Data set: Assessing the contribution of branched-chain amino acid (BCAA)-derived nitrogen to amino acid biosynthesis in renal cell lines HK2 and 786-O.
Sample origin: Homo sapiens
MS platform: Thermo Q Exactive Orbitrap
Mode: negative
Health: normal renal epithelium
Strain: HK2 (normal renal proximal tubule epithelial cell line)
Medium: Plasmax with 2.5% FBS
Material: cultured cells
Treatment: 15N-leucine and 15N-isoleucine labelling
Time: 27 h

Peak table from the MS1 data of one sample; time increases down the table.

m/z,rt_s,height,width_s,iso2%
405.848,1059,3.6e5,8,-
505.826,1059,3.4e5,5,-
364.361,1059,3.0e5,8,-
603.770,1059,2.7e5,12,-
678.746,1059,2.7e5,5,-
289.898,1059,2.1e5,13,-
465.833,1060,8.7e5,9,-
376.370,1060,6.8e5,10,-
684.735,1060,6.3e5,10,-
392.880,1060,5.7e5,12,-
162.967,1060,5.6e5,14,-
326.908,1060,5.3e5,15,-
656.751,1060,4.6e5,7,-
484.829,1060,4.2e5,13,-
418.857,1060,4.0e5,13,-
372.859,1060,3.7e5,5,-
583.773,1060,3.6e5,9,-
498.843,1060,3.4e5,12,-
728.724,1060,3.3e5,9,-
617.777,1060,3.3e5,10,-
399.862,1060,2.7e5,13,-
514.817,1060,2.5e5,9,-
538.836,1060,2.3e5,8,-
425.842,1060,2.0e5,8,-
571.798,1060,1.9e5,5,-
204.942,1060,7.5e4,13,-
456.859,1061,7.4e5,15,-
622.761,1061,6.6e5,13,-
312.894,1061,6.1e5,15,-
378.865,1061,6.0e5,13,-
477.810,1061,5.8e5,9,-
432.872,1061,4.9e5,12,-
636.755,1061,4.5e5,9,-
290.893,1061,3.6e5,13,-
584.805,1061,3.4e5,12,-
700.710,1061,3.2e5,8,-
686.733,1061,2.9e5,8,-
166.936,1061,2.8e5,17,-
425.330,1061,1.8e5,9,-
415.836,1061,1.7e5,6,-
142.982,1061,1.7e5,23,-
396.857,1061,7.7e4,8,-
272.900,1063,8.7e5,13,-
187.934,1063,5.3e5,13,-
391.842,1063,4.2e5,10,-
478.841,1063,3.5e5,9,-
450.816,1063,3.2e5,13,-
580.769,1063,3.2e5,10,-
697.725,1063,3.0e5,6,-
600.779,1063,2.9e5,8,-
556.751,1063,2.9e5,10,-
218.926,1063,2.9e5,9,-
638.734,1063,2.8e5,13,-
342.882,1063,2.4e5,15,-
591.760,1063,2.4e5,9,-
596.744,1063,2.3e5,5,-
350.893,1063,2.3e5,10,-
413.835,1063,2.2e5,9,-
625.765,1063,2.1e5,6,-
616.753,1063,2.0e5,9,-
706.742,1063,1.9e5,8,-
269.879,1063,1.7e5,14,-
660.717,1064,8.3e5,9,-
371.846,1064,8.0e5,10,-
286.916,1064,5.6e5,15,-
206.928,1064,5.4e5,15,-
344.861,1064,4.8e5,14,-
472.832,1064,4.0e5,10,-
161.957,1064,2.9e5,18,-
375.843,1064,2.6e5,17,-
481.807,1064,2.4e5,12,-
610.719,1064,2.1e5,12,-
161.952,1064,2.0e5,22,-
158.950,1064,1.9e5,10,-
262.915,1064,1.9e5,15,-
100.964,1064,1.8e5,18,-
390.849,1064,1.7e5,6,-
664.741,1064,1.5e5,10,-
412.831,1064,1.5e5,10,-
122.963,1064,1.5e5,10,-
360.851,1064,1.2e5,8,-
488.781,1065,8.5e5,12,-
410.834,1065,7.8e5,13,-
388.851,1065,6.9e5,13,-
594.745,1065,6.4e5,12,-
244.930,1065,5.5e5,15,-
253.905,1065,4.6e5,12,-
384.815,1065,3.8e5,10,-
570.727,1065,3.5e5,9,-
306.867,1065,2.7e5,13,-
309.872,1065,2.6e5,10,-
676.690,1065,2.5e5,9,-
379.833,1065,2.4e5,10,-
238.897,1065,2.4e5,13,-
490.779,1065,2.3e5,12,-
485.797,1065,2.3e5,9,-
662.715,1065,2.0e5,8,-
184.946,1065,2.0e5,18,-
328.866,1065,1.8e5,9,-
440.801,1065,1.6e5,13,-
283.264,1065,1.6e5,8,-
306.921,1065,1.4e5,14,-
300.871,1065,1.4e5,10,-
599.747,1065,1.4e5,6,-
579.775,1065,1.4e5,8,-
183.965,1065,1.4e5,15,-
269.900,1065,8.1e4,8,-
532.771,1066,8.6e5,10,-
194.907,1066,7.5e5,15,-
140.939,1066,4.7e5,21,-
162.947,1066,4.7e5,19,-
154.915,1066,4.3e5,14,-
450.787,1066,4.3e5,12,-
404.825,1066,4.0e5,12,-
464.762,1066,3.9e5,12,-
344.852,1066,3.7e5,18,-
198.962,1066,2.7e5,17,-
534.769,1066,2.3e5,9,-
548.744,1066,2.2e5,13,-
145.123,1066,2.2e5,43,-
240.889,1066,1.9e5,18,-
442.780,1066,1.9e5,6,-
504.755,1066,1.7e5,6,-
322.841,1066,1.4e5,9,-
394.837,1066,1.4e5,8,-
346.853,1066,1.3e5,11,-
224.921,1066,1.2e5,15,-
196.905,1066,1.2e5,13,-
466.761,1066,1.2e5,10,-
421.820,1066,1.1e5,4,-
572.725,1066,6.9e4,6,-
276.853,1068,9.8e5,13,-
266.913,1068,8.0e5,17,-
426.808,1068,4.4e5,12,-
141.973,1068,3.6e5,19,-
344.822,1068,3.1e5,13,-
398.791,1068,2.5e5,9,-
180.951,1068,2.5e5,22,-
260.905,1068,2.1e5,14,-
119.001,1068,1.8e5,18,-
100.996,1068,1.7e5,8,-
488.807,1068,1.6e5,10,-
494.815,1068,1.5e5,6,-
246.929,1068,1.4e5,19,-
466.790,1068,1.3e5,17,-
510.788,1068,1.2e5,11,-
81.015,1068,1.2e5,4,-
284.885,1068,1.0e5,6,-
360.836,1068,1.0e5,9,-
144.954,1068,1.0e5,11,-
374.875,1068,7.9e4,10,-
320.843,1069,5.3e5,13,-
216.915,1069,3.6e5,13,-
196.866,1069,1.6e5,18,-
366.868,1069,1.2e5,12,-
322.870,1069,8.3e4,23,-
236.860,1070,6.5e5,14,-
238.888,1070,6.3e5,23,-
282.887,1070,5.4e5,14,-
278.881,1070,3.3e5,24,-
97.984,1070,2.3e5,17,-
280.881,1070,1.6e5,18,-
306.897,1070,1.6e5,10,-
282.902,1070,1.2e5,12,-
93.019,1070,9.8e4,17,-
222.902,1070,6.8e4,10,-
198.905,1071,1.0e6,18,-
125.899,1071,1.6e5,11,-
360.826,1071,1.5e5,13,-
304.860,1071,1.4e5,14,-
238.859,1071,1.3e5,13,-
232.924,1071,1.3e5,121,-
134.973,1071,1.1e5,6,-
218.913,1071,6.5e4,5,-
94.993,1073,7.0e5,14,-
172.916,1073,5.3e5,23,-
107.934,1073,4.0e5,13,-
194.868,1073,1.6e5,47,-
117.955,1074,8.3e4,8,-
216.931,1074,8.1e4,20,-
320.834,1074,7.9e4,11,-
146.024,1075,2.1e5,186,-
410.822,1075,1.5e5,22,-
100.981,1075,1.4e5,8,-
254.862,1075,1.0e5,11,-
426.796,1075,7.9e4,8,-
219.164,1075,7.6e4,23,-
156.940,1075,7.2e4,28,-
100.989,1077,1.8e5,19,-
206.046,1077,5.8e4,13,-
113.035,1078,5.9e4,20,-
205.935,1078,5.7e4,19,-
107.934,1079,3.7e5,92,-
78.959,1079,1.2e5,18,-
136.962,1079,1.1e5,59,-
84.009,1080,6.5e5,88,-
116.928,1080,5.5e5,12,-
76.970,1082,1.7e5,32,-
123.902,1083,6.3e5,117,-
118.951,1083,1.5e5,53,-
